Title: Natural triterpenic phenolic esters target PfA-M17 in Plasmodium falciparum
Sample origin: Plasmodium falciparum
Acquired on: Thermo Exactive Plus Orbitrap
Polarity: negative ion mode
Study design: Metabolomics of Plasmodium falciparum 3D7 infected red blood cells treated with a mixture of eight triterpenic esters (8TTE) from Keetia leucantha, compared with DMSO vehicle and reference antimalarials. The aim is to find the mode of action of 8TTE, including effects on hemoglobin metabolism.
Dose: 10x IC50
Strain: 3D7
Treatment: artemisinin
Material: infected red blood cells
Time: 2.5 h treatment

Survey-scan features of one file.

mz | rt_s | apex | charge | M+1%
174.956 | 823 | 2.0e8 | - | -
156.945 | 824 | 2.7e7 | - | -
156.945 | 825 | 3.7e7 | - | -
174.956 | 827 | 5.9e8 | 1 | 0
350.919 | 827 | 2.8e8 | 1 | 2
526.882 | 827 | 1.1e8 | 1 | 4
156.945 | 827 | 4.4e7 | - | -
702.845 | 827 | 3.0e7 | 1 | 6
175.959 | 827 | 5.8e6 | - | -
878.808 | 828 | 5.8e6 | 1 | 11
790.827 | 828 | 5.1e6 | 1 | 15
174.956 | 829 | 5.3e8 | - | -
360.948 | 830 | 1.3e7 | 1 | 5
184.985 | 831 | 2.6e7 | 1 | 3
214.180 | 833 | 8.9e6 | - | -
191.091 | 835 | 1.2e7 | - | -
214.180 | 837 | 1.1e7 | - | -
272.923 | 839 | 8.2e6 | - | -
155.071 | 839 | 5.6e6 | - | -
173.009 | 841 | 5.1e7 | 1 | 7
272.923 | 841 | 1.1e7 | 1 | 1
191.019 | 842 | 9.8e7 | 1 | 7
158.118 | 843 | 4.3e6 | - | -
111.081 | 844 | 5.1e6 | - | -
232.154 | 845 | 5.1e6 | - | -
173.081 | 846 | 5.8e7 | 1 | 9
155.071 | 846 | 1.8e7 | - | -
191.091 | 846 | 1.5e7 | - | -
111.081 | 846 | 6.4e6 | 1 | 7
156.945 | 847 | 1.3e7 | - | -
246.061 | 847 | 5.4e6 | - | -
155.071 | 848 | 1.9e7 | - | -
214.180 | 848 | 6.1e6 | - | -
246.061 | 848 | 5.8e6 | 1 | 11
158.118 | 848 | 4.6e6 | 1 | 9
171.066 | 851 | 1.2e7 | 1 | 9
175.096 | 852 | 9.7e6 | - | -
214.180 | 852 | 6.8e6 | - | -
232.154 | 855 | 9.1e6 | - | -
175.096 | 856 | 2.3e7 | 1 | 8
276.987 | 856 | 5.2e6 | 1 | 5
174.956 | 856 | 1.1e8 | - | -
214.180 | 856 | 7.8e6 | - | -
426.021 | 857 | 7.6e6 | 1 | 11
286.237 | 859 | 5.1e6 | 1 | 18
145.086 | 860 | 5.1e7 | - | -
232.154 | 861 | 9.2e6 | - | -
146.090 | 861 | 4.3e6 | 1 | 3
145.086 | 862 | 5.0e7 | 1 | 8
143.034 | 862 | 6.7e6 | - | -
143.034 | 864 | 1.8e7 | 1 | 7
232.154 | 864 | 1.1e7 | - | -
143.034 | 865 | 1.7e7 | 1 | 7
155.071 | 866 | 1.2e8 | 1 | 0
156.074 | 866 | 1.0e7 | 1 | 3
111.081 | 866 | 9.7e6 | 1 | 8
232.154 | 867 | 1.5e7 | - | -
191.092 | 869 | 5.8e6 | - | -
182.988 | 869 | 4.8e6 | - | -
232.154 | 871 | 1.9e7 | - | -
415.352 | 871 | 7.9e6 | 1 | 25
174.956 | 872 | 6.9e7 | - | -
191.092 | 872 | 5.5e6 | - | -
232.154 | 873 | 2.0e7 | 1 | 12
191.019 | 875 | 6.7e6 | - | -
156.102 | 876 | 7.1e6 | - | -
214.180 | 876 | 5.8e6 | - | -
173.081 | 879 | 6.3e6 | - | -
172.097 | 879 | 5.7e6 | 1 | 9
121.029 | 880 | 5.8e6 | - | -
217.071 | 881 | 5.1e6 | 1 | 10
121.029 | 884 | 2.3e7 | 1 | 8
121.029 | 884 | 2.2e7 | 1 | 8
159.102 | 887 | 1.4e7 | - | -
232.154 | 890 | 8.1e6 | - | -
286.238 | 890 | 4.7e6 | 1 | 16
174.956 | 890 | 4.5e7 | - | -
160.105 | 891 | 2.0e7 | - | -
282.206 | 891 | 4.5e6 | 1 | 17
157.086 | 891 | 1.0e7 | - | -
159.102 | 892 | 2.3e8 | 1 | 8
155.071 | 892 | 3.4e7 | - | -
319.211 | 892 | 7.6e6 | 1 | 18
388.269 | 893 | 6.8e6 | 1 | 22
157.086 | 894 | 5.0e7 | 1 | 7
111.081 | 894 | 4.8e6 | 1 | 8
155.071 | 895 | 4.2e7 | 1 | 9
155.071 | 896 | 3.2e7 | 1 | 12
288.180 | 896 | 2.2e7 | 1 | 15
158.090 | 896 | 5.5e6 | 1 | 4
157.086 | 896 | 6.3e7 | 1 | 0
174.956 | 898 | 3.8e7 | - | -
157.086 | 899 | 3.8e7 | - | -
165.018 | 900 | 2.1e7 | 1 | 9
157.086 | 900 | 2.5e7 | - | -
111.081 | 903 | 8.6e6 | - | -
144.066 | 904 | 4.5e6 | 1 | 8
174.956 | 904 | 3.9e7 | - | -
173.081 | 905 | 7.6e7 | 1 | 9
111.081 | 905 | 1.5e7 | 1 | 8
145.086 | 906 | 3.8e7 | - | -
174.084 | 906 | 6.9e6 | 1 | 3
111.081 | 906 | 1.6e7 | 1 | 8
144.066 | 906 | 7.8e6 | 1 | 7
145.086 | 907 | 4.2e7 | 1 | 8
144.066 | 907 | 6.8e6 | 1 | 8
174.956 | 908 | 3.9e7 | - | -
156.102 | 909 | 5.3e6 | - | -
170.082 | 910 | 1.0e7 | 1 | 9
145.086 | 910 | 1.9e7 | - | -
175.096 | 910 | 6.6e6 | - | -
156.102 | 910 | 5.5e6 | - | -
174.956 | 913 | 3.6e7 | - | -
481.975 | 918 | 1.0e7 | 1 | 10
187.097 | 918 | 4.4e6 | 1 | 9
157.086 | 922 | 5.3e6 | - | -
154.123 | 922 | 7.3e6 | 1 | 10
282.147 | 922 | 6.4e6 | - | -
246.170 | 924 | 3.9e7 | 1 | 13
264.951 | 924 | 5.3e7 | - | -
143.071 | 924 | 7.9e6 | 1 | 8
521.981 | 925 | 7.9e6 | 1 | 11
166.974 | 926 | 5.4e6 | - | -
264.951 | 926 | 1.4e8 | 1 | 4
482.959 | 926 | 2.3e7 | 1 | 10
530.909 | 926 | 1.6e7 | 1 | 7
282.146 | 926 | 1.0e7 | 1 | 13
440.914 | 926 | 8.0e6 | 1 | 4
244.154 | 926 | 5.8e6 | 1 | 13
174.113 | 930 | 5.6e6 | 1 | 9
505.986 | 934 | 1.2e8 | 1 | 13
681.949 | 934 | 6.5e6 | 1 | 13
406.279 | 978 | 9.7e6 | 1 | 22
404.264 | 983 | 5.8e6 | 1 | 22
300.253 | 996 | 2.2e7 | - | -
286.238 | 1011 | 9.5e6 | 1 | 17
300.253 | 1012 | 7.1e7 | 1 | 19
317.243 | 1016 | 8.9e6 | 1 | 18
288.180 | 1019 | 2.4e7 | 1 | 16
284.222 | 1023 | 3.3e7 | 1 | 18
270.243 | 1023 | 1.8e7 | 1 | 18
272.185 | 1029 | 4.9e6 | 1 | 15
288.180 | 1049 | 3.0e7 | 1 | 16
270.243 | 1049 | 2.5e7 | 1 | 17
455.311 | 1053 | 1.0e7 | 1 | 28
261.133 | 1053 | 7.6e6 | 1 | 12
275.025 | 1054 | 1.2e7 | 1 | 11
254.139 | 1054 | 8.9e6 | 1 | 14
453.295 | 1054 | 8.8e7 | 1 | 26
469.290 | 1055 | 1.6e7 | 1 | 26
300.253 | 1057 | 3.5e7 | 1 | 19
272.186 | 1060 | 1.5e7 | 1 | 16
340.212 | 1063 | 1.1e7 | 1 | 19
499.301 | 1063 | 7.3e6 | 1 | 27
264.196 | 1063 | 5.5e6 | 1 | 18
272.149 | 1064 | 1.1e7 | 1 | 14
488.285 | 1065 | 5.9e6 | 1 | 26
300.253 | 1071 | 4.2e7 | - | -
300.253 | 1073 | 8.9e7 | 1 | 19
292.175 | 1073 | 1.0e7 | 1 | 14
284.258 | 1075 | 2.1e8 | - | -
266.175 | 1075 | 6.4e6 | 1 | 17
316.175 | 1076 | 1.8e7 | 1 | 16
517.420 | 1076 | 4.9e6 | 1 | 29
541.420 | 1076 | 1.1e7 | 1 | 33
569.523 | 1077 | 3.1e7 | 1 | 38
284.258 | 1077 | 3.7e8 | 1 | 19
346.275 | 1077 | 3.9e7 | 1 | 18
345.279 | 1077 | 8.8e6 | 1 | 19
497.430 | 1077 | 4.9e6 | 1 | 32
428.311 | 1077 | 4.4e6 | 1 | 23
527.440 | 1078 | 5.9e6 | 1 | 29
513.425 | 1080 | 3.3e7 | 1 | 33
268.191 | 1080 | 5.7e6 | 1 | 15
466.290 | 1080 | 4.4e6 | 1 | 23
288.180 | 1081 | 8.1e7 | 1 | 16
298.201 | 1081 | 2.8e7 | 1 | 18
316.211 | 1081 | 5.6e6 | 1 | 17
471.306 | 1081 | 5.5e6 | 1 | 28
340.211 | 1082 | 1.3e7 | 1 | 19
312.180 | 1084 | 4.8e6 | 1 | 18
284.258 | 1088 | 1.6e8 | 1 | 19
455.310 | 1089 | 1.9e7 | 1 | 27
358.259 | 1089 | 9.9e6 | 1 | 21
453.295 | 1089 | 1.8e8 | 1 | 27
467.310 | 1090 | 7.8e6 | 1 | 27
469.326 | 1093 | 6.5e6 | 1 | 25
359.290 | 1093 | 6.1e6 | 1 | 19
258.170 | 1094 | 1.1e7 | 1 | 15
274.201 | 1094 | 9.4e6 | 1 | 16
258.134 | 1095 | 1.2e7 | 1 | 13
272.149 | 1095 | 8.9e6 | 1 | 15
296.185 | 1097 | 3.7e7 | 1 | 17
495.415 | 1097 | 6.9e6 | 1 | 33
270.170 | 1098 | 1.1e8 | 1 | 16
300.253 | 1098 | 1.0e7 | 1 | 18
526.384 | 1098 | 5.2e6 | 1 | 29
301.175 | 1099 | 6.1e6 | 1 | 16
437.301 | 1099 | 5.1e6 | 1 | 28
359.254 | 1101 | 1.3e7 | 1 | 20
